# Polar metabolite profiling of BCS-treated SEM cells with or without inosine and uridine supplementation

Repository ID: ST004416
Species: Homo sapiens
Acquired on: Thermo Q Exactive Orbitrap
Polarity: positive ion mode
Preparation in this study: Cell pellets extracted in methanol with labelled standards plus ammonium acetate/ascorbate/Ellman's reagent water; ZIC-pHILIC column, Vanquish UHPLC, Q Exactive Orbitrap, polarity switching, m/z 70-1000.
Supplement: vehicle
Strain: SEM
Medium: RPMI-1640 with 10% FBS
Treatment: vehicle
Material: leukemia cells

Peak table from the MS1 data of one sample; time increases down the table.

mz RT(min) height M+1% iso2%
124.112 1.24 4.1e4 - -
188.128 1.26 7.7e4 - -
261.121 1.26 7.6e4 - -
152.107 1.26 4.3e4 - -
272.185 1.28 6.6e4 - -
156.077 1.28 5.6e4 - -
186.112 1.28 5.3e4 - -
239.149 1.30 5.2e5 - -
85.076 1.30 4.5e5 - -
300.201 1.30 1.6e5 - -
283.175 1.30 1.5e5 - -
120.065 1.30 1.0e5 - -
533.388 1.30 8.5e4 - -
152.071 1.30 5.9e4 - -
556.441 1.30 5.7e4 - -
564.358 1.30 5.5e4 - -
225.148 1.30 5.4e4 - -
147.117 1.30 5.2e4 - -
162.091 1.30 4.9e4 - -
302.244 1.30 4.8e4 - -
477.368 1.30 4.6e4 - -
377.325 1.32 6.8e4 - -
366.320 1.32 5.5e4 - -
172.097 1.32 5.4e4 - -
194.154 1.32 5.2e4 - -
71.085 1.32 5.1e4 - -
174.112 1.32 5.1e4 - -
73.076 1.32 4.1e4 - -
195.123 1.34 5.5e5 - -
190.107 1.34 1.2e5 - -
241.154 1.34 7.9e4 - -
170.081 1.34 6.3e4 - -
130.086 1.34 6.3e4 - -
122.071 1.34 6.3e4 - -
327.201 1.34 5.7e4 - -
245.138 1.34 5.7e4 - -
283.190 1.34 5.4e4 - -
173.201 1.34 5.1e4 - -
200.201 1.34 5.0e4 - -
197.117 1.34 4.7e4 - -
240.142 1.34 4.4e4 - -
278.247 1.36 2.4e5 - -
191.164 1.36 6.7e4 - -
251.000 1.36 6.6e4 - -
127.112 1.36 5.7e4 - -
415.211 1.36 5.3e4 - -
198.112 1.36 5.0e4 - -
355.224 1.38 5.5e4 - -
211.079 1.38 4.6e4 - -
193.143 1.40 8.5e4 - -
150.112 1.40 7.8e4 - -
293.195 1.40 6.9e4 - -
326.253 1.40 6.6e4 - -
89.060 1.40 6.2e4 - -
124.039 1.40 6.1e4 - -
223.096 1.40 6.0e4 - -
179.143 1.40 5.7e4 - -
196.126 1.40 5.2e4 - -
615.574 1.40 5.1e4 - -
338.157 1.40 5.0e4 - -
374.362 1.40 4.8e4 - -
252.997 1.40 4.1e4 - -
258.170 1.42 6.6e4 - -
125.096 1.42 4.9e4 - -
113.071 1.42 4.8e4 - -
228.159 1.44 5.6e4 - -
311.313 1.44 5.5e4 - -
448.363 1.44 4.5e4 - -
98.071 1.46 2.2e5 - -
110.071 1.46 5.8e4 - -
133.086 1.46 5.1e4 - -
148.060 1.46 4.9e4 - -
273.253 1.48 5.2e4 - -
398.178 1.48 5.0e4 - -
419.236 1.48 4.9e4 - -
169.033 1.48 4.9e4 - -
270.115 1.48 4.8e4 - -
300.216 1.48 4.5e4 - -
614.482 1.50 8.7e4 - -
156.102 1.50 8.6e4 - -
439.381 1.50 5.4e4 - -
308.294 1.50 4.9e4 - -
483.408 1.50 4.3e4 - -
240.152 1.52 6.6e4 - -
844.434 1.52 5.7e4 - -
329.153 1.52 4.3e4 - -
185.027 1.52 4.1e4 - -
253.216 1.54 7.0e4 - -
215.183 1.54 5.8e4 - -
658.508 1.56 6.1e4 - -
556.441 1.56 5.8e4 - -
71.085 1.56 4.9e4 - -
537.167 1.56 4.8e4 - -
312.126 1.58 8.4e4 - -
386.326 1.58 5.3e4 - -
103.087 1.60 4.4e5 - -
101.071 1.60 2.0e5 - -
119.081 1.60 1.7e5 - -
280.100 1.60 1.1e5 - -
122.071 1.60 9.7e4 - -
160.097 1.60 7.2e4 - -
123.117 1.60 5.3e4 - -
200.201 1.60 5.1e4 - -
169.122 1.60 4.9e4 - -
274.164 1.60 4.8e4 - -
430.243 1.60 4.8e4 - -
228.159 1.60 4.5e4 - -
338.320 1.60 4.1e4 - -
125.096 1.60 4.1e4 - -
71.939 1.62 7.9e5 - -
299.257 1.62 7.0e4 - -
648.518 1.62 6.6e4 - -
154.086 1.62 6.0e4 - -
100.076 1.62 5.7e4 - -
156.081 1.62 5.4e4 - -
81.070 1.62 4.9e4 - -
245.138 1.62 4.3e4 - -
267.195 1.64 7.4e4 - -
489.361 1.64 7.3e4 - -
522.252 1.64 7.0e4 - -
448.363 1.64 6.5e4 - -
227.175 1.64 6.5e4 - -
137.082 1.64 6.0e4 - -
138.066 1.64 5.3e4 - -
152.034 1.64 5.2e4 - -
294.227 1.64 4.6e4 - -
647.559 1.64 4.3e4 - -
131.162 1.66 1.4e5 - -
512.415 1.66 8.4e4 - -
282.132 1.66 7.2e4 - -
101.060 1.66 6.8e4 - -
162.091 1.66 5.8e4 - -
319.284 1.66 5.3e4 - -
244.154 1.69 8.6e4 - -
115.075 1.69 7.3e4 - -
112.076 1.69 6.8e4 - -
370.279 1.69 6.0e4 - -
438.220 1.69 5.6e4 - -
284.082 1.69 5.3e4 - -
270.116 1.69 5.3e4 - -
93.021 1.69 4.6e4 - -
188.092 1.69 4.6e4 - -
197.117 1.69 4.4e4 - -
120.044 1.69 4.1e4 - -
256.175 1.71 1.2e5 - -
142.086 1.71 9.4e4 - -
237.169 1.71 7.6e4 - -
195.138 1.71 6.6e4 - -
139.075 1.71 6.3e4 - -
302.244 1.71 5.7e4 - -
172.116 1.71 5.5e4 - -
294.206 1.71 5.2e4 - -
88.112 1.75 9.3e4 - -
445.177 1.75 8.2e4 - -
85.076 1.77 2.9e5 - -
128.071 1.77 1.2e5 - -
614.570 1.78 1.3e5 - -
339.289 1.82 2.3e5 - -
87.399 1.84 7.2e5 - -
816.566 1.84 5.3e5 - -
658.783 1.84 3.3e5 - -
833.063 1.86 8.3e5 - -
846.576 1.86 7.9e5 - -
891.103 1.86 7.4e5 - -
811.049 1.86 7.2e5 - -
902.571 1.86 7.0e5 - -
789.036 1.86 5.4e5 106 -
852.594 1.86 5.0e5 - -
620.088 1.86 5.0e5 - -
810.551 1.86 3.9e5 - -
781.039 1.86 3.8e5 - -
896.622 1.86 3.5e5 103 -
802.551 1.88 6.5e5 - -
877.088 1.88 6.0e5 - -
783.524 1.88 5.7e5 70 -
744.509 1.88 4.6e5 - -
883.607 1.88 4.3e5 - -
839.080 1.88 4.2e5 - -
634.428 1.88 2.9e5 - -
824.565 1.90 6.2e5 112 -
861.093 1.90 5.9e5 - -
587.889 1.90 4.9e5 - -
760.508 1.90 4.9e5 - -
673.457 1.90 4.7e5 - -
736.511 1.90 4.2e5 - -
813.539 1.92 7.0e5 - -
674.285 1.92 5.9e5 - -
869.090 1.92 5.7e5 - -
898.600 1.92 5.3e5 109 -
805.534 1.92 4.9e5 - -
633.077 1.92 4.8e5 - -
717.485 1.92 4.0e5 - -
882.604 1.94 7.9e5 - -
831.035 1.94 7.5e5 - -
515.006 1.94 7.5e5 62 -
512.845 1.94 7.2e5 - -
84.284 1.94 6.8e5 - -
823.511 1.94 6.8e5 - -
617.396 1.94 6.4e5 - -
856.583 1.94 6.2e5 - -
